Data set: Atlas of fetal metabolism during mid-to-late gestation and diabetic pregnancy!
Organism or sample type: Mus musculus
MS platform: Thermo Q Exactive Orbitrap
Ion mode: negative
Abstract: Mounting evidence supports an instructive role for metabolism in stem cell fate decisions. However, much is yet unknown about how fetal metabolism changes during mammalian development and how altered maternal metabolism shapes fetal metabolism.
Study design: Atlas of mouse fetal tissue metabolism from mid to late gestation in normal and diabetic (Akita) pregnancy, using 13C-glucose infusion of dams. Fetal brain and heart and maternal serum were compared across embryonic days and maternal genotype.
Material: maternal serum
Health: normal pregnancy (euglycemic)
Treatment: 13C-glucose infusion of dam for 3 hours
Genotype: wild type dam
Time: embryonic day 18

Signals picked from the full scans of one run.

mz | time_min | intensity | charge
566.8378 | 20.70 | 1.6e4 | -
185.0288 | 20.70 | 1.5e4 | -
337.8656 | 20.70 | 1.4e4 | -
378.8565 | 20.70 | 1.4e4 | -
436.8240 | 20.76 | 2.8e4 | -
547.9527 | 20.76 | 1.5e4 | -
354.8769 | 20.82 | 1.3e5 | -
276.9001 | 20.82 | 3.9e4 | -
252.9433 | 20.82 | 3.4e4 | -
330.9205 | 20.82 | 3.2e4 | -
352.8943 | 20.82 | 2.1e4 | -
525.9707 | 20.82 | 1.4e4 | -
183.0271 | 20.88 | 8.2e4 | -
232.9358 | 20.88 | 2.4e4 | -
414.8815 | 20.88 | 1.5e4 | -
251.9460 | 20.94 | 5.0e4 | -
176.9403 | 20.94 | 2.8e4 | -
436.8644 | 20.94 | 1.4e4 | -
388.8901 | 20.94 | 1.4e4 | -
276.9247 | 21.00 | 3.3e4 | -
182.9542 | 21.11 | 7.2e4 | -
184.9862 | 21.11 | 3.0e4 | -
255.9175 | 21.11 | 3.0e4 | -
492.8333 | 21.11 | 2.0e4 | -
416.8306 | 21.11 | 2.0e4 | -
250.9465 | 21.17 | 4.4e5 | -
101.0592 | 21.17 | 3.3e5 | -
254.9179 | 21.17 | 2.8e5 | -
120.9707 | 21.17 | 2.1e5 | -
294.9103 | 21.17 | 6.9e4 | -
174.9658 | 21.17 | 1.6e4 | -
332.8948 | 21.23 | 9.1e4 | -
182.8964 | 21.23 | 7.6e4 | -
146.9644 | 21.23 | 1.5e4 | -
182.9378 | 21.29 | 7.7e4 | -
172.9688 | 21.34 | 4.0e5 | -
182.9795 | 21.34 | 2.6e4 | -
89.0228 | 21.46 | 2.6e5 | -
243.9793 | 21.52 | 3.7e4 | -
292.9151 | 21.58 | 3.5e4 | -
154.9581 | 21.64 | 9.7e4 | -
182.9347 | 21.64 | 8.6e4 | -
184.9311 | 21.64 | 2.7e4 | -
94.9687 | 21.64 | 1.8e4 | -
333.8945 | 21.64 | 1.8e4 | -
630.7759 | 21.64 | 1.4e4 | -
370.8921 | 21.76 | 2.5e4 | -
194.9509 | 21.82 | 1.9e5 | -
256.9147 | 21.82 | 2.2e4 | -
492.8581 | 21.82 | 2.1e4 | -
182.8981 | 21.88 | 8.7e4 | -
185.0280 | 21.88 | 2.0e4 | -
316.8814 | 21.88 | 1.9e4 | -
173.9685 | 21.93 | 2.1e4 | -
288.0691 | 21.93 | 2.0e4 | -
235.9523 | 21.99 | 2.6e4 | -
124.0387 | 21.99 | 2.3e4 | -
448.8689 | 21.99 | 1.7e4 | -
328.9236 | 22.05 | 3.1e5 | 1
392.8615 | 22.05 | 7.3e4 | -
154.9706 | 22.05 | 6.4e4 | -
198.9162 | 22.05 | 1.5e4 | -
198.9481 | 22.10 | 2.9e4 | -
176.9344 | 22.22 | 6.0e4 | -
96.9585 | 22.34 | 1.9e4 | -
526.8455 | 22.34 | 1.9e4 | -
447.9941 | 22.34 | 1.7e4 | -
97.0391 | 22.39 | 1.4e4 | -
182.9301 | 22.45 | 3.9e4 | -
183.0291 | 22.51 | 8.8e4 | -
109.0391 | 22.51 | 3.6e4 | -
125.0340 | 22.51 | 2.4e4 | -
136.0499 | 22.51 | 2.1e4 | -
166.0602 | 22.51 | 1.5e4 | -
134.0343 | 22.51 | 1.4e4 | -
83.0235 | 22.56 | 2.2e4 | -
114.9500 | 22.62 | 4.8e4 | -
179.0545 | 22.62 | 4.1e4 | -
112.9343 | 22.62 | 1.9e4 | -
182.9300 | 22.73 | 4.3e4 | -
316.0434 | 22.73 | 1.8e4 | -
312.0099 | 22.79 | 7.4e4 | -
290.0281 | 22.79 | 6.5e4 | -
134.9714 | 22.79 | 6.0e4 | -
106.0394 | 22.79 | 5.1e4 | -
272.0176 | 22.79 | 4.6e4 | -
377.9813 | 22.79 | 3.8e4 | -
498.8238 | 22.79 | 2.5e4 | -
184.8915 | 22.79 | 2.2e4 | -
234.9312 | 22.79 | 1.8e4 | -
121.0391 | 22.79 | 1.6e4 | -
355.9993 | 22.79 | 1.5e4 | -
339.1982 | 22.85 | 8.9e4 | -
183.0274 | 22.85 | 7.9e4 | -
94.9686 | 22.85 | 2.1e4 | -
156.9535 | 22.85 | 2.1e4 | -
234.1487 | 22.85 | 1.9e4 | -
325.1828 | 22.90 | 3.1e5 | 1
311.1674 | 22.90 | 3.0e5 | 1
235.1201 | 22.90 | 1.6e5 | 1
